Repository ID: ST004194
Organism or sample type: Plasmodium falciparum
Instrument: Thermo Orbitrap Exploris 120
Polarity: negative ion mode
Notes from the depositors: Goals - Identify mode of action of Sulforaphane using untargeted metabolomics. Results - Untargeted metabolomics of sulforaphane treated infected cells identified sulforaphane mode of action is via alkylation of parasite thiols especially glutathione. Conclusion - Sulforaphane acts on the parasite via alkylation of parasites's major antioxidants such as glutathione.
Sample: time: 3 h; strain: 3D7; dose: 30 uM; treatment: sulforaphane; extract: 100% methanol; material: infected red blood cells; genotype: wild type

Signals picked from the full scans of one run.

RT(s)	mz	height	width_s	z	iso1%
690	323.029	1.5e7	13	1	10
690	267.072	1.1e6	13	-	-
691	197.808	1.7e7	4	1	2
691	195.811	1.3e7	4	-	-
691	261.138	3.2e6	33	-	-
691	133.034	1.8e6	13	-	-
691	88.040	1.7e6	14	-	-
691	201.802	1.7e6	4	-	-
692	132.030	4.9e7	9	1	0
692	134.895	4.1e6	4	-	-
692	162.839	2.6e6	5	-	-
692	160.842	2.6e6	4	-	-
692	136.892	1.2e6	4	-	-
692	164.836	8.4e5	5	-	-
693	94.981	1.8e6	9	-	-
694	261.038	4.3e6	10	1	6
694	287.050	1.7e6	12	1	9
694	263.135	1.1e6	33	1	14
695	89.024	3.7e6	16	-	-
695	259.022	2.5e6	10	1	8
696	232.046	2.0e6	10	1	9
696	165.019	9.1e5	54	1	11
697	584.367	1.3e6	10	1	29
698	96.970	7.5e6	8	-	-
698	131.046	1.2e6	5	-	-
699	347.040	1.3e6	12	1	10
703	134.895	3.9e6	4	-	-
705	94.981	2.7e6	12	-	-
705	131.046	2.7e6	9	1	3
705	286.079	1.3e6	18	1	7
706	229.083	1.3e7	14	1	9
706	89.024	2.7e6	53	-	-
708	117.019	3.4e6	7	1	4
711	147.030	5.0e6	12	1	4
711	140.012	4.7e6	6	1	2
711	117.019	3.2e6	8	-	-
712	281.031	9.3e5	9	1	5
712	194.906	8.3e5	5	-	-
714	303.013	1.1e6	11	1	3
714	78.959	7.8e5	14	-	-
715	515.328	1.5e6	19	-	-
716	322.045	1.3e6	13	-	-
717	514.325	5.6e6	19	-	-
717	94.981	2.6e6	19	-	-
717	317.058	1.1e6	11	1	8
718	225.161	2.5e6	23	1	12
719	757.424	1.1e6	13	1	39
719	739.498	8.9e5	19	-	-
720	451.329	6.3e6	12	1	25
720	513.330	1.9e6	14	-	-
720	677.497	1.6e6	19	1	41
720	740.493	8.1e5	13	1	36
721	531.255	7.4e6	15	1	27
721	104.035	2.3e6	5	-	-
722	96.970	3.2e6	3	-	-
723	80.917	1.1e6	13	-	-
723	78.919	9.5e5	14	-	-
723	219.062	7.2e5	4	-	-
725	78.959	4.1e6	3	-	-
725	259.022	8.8e5	15	1	6
725	194.947	9.7e6	4	-	-
725	196.895	3.5e6	4	-	-
726	96.970	2.8e7	5	-	-
726	176.936	5.8e6	4	-	-
726	276.988	8.6e5	8	-	-
726	375.161	7.4e5	9	1	13
727	216.928	1.9e6	5	-	-
728	96.970	3.8e7	5	-	-
728	445.053	1.6e6	12	1	13
729	194.947	1.6e7	6	-	-
729	176.936	9.5e6	6	-	-
729	292.924	4.3e6	7	-	-
729	412.882	1.8e6	9	-	-
729	532.841	1.3e6	10	-	-
730	96.970	4.4e7	9	-	-
730	78.959	8.6e6	10	-	-
730	314.905	2.5e6	10	-	-
730	652.800	1.2e6	10	-	-
730	630.818	1.1e6	8	-	-
730	750.777	7.4e5	8	1	7
731	196.895	5.2e6	4	-	-
731	216.928	2.8e6	4	-	-
731	198.918	1.2e6	12	-	-
731	434.864	1.2e6	11	-	-
732	554.823	1.2e6	11	-	-
733	145.014	4.8e6	4	-	-
733	336.887	1.3e6	14	-	-
733	576.805	1.1e6	9	-	-
733	456.846	1.0e6	13	-	-
733	674.782	8.6e5	11	-	-
734	136.962	1.2e6	15	-	-
735	118.952	1.9e6	15	-	-
735	238.910	1.1e6	12	-	-
735	478.828	8.6e5	8	-	-
735	598.787	7.6e5	7	-	-
735	145.014	8.8e6	5	1	5
735	101.024	3.4e6	6	1	3
735	133.014	1.7e6	5	-	-
735	260.892	1.0e6	9	-	-
735	500.810	7.5e5	6	-	-
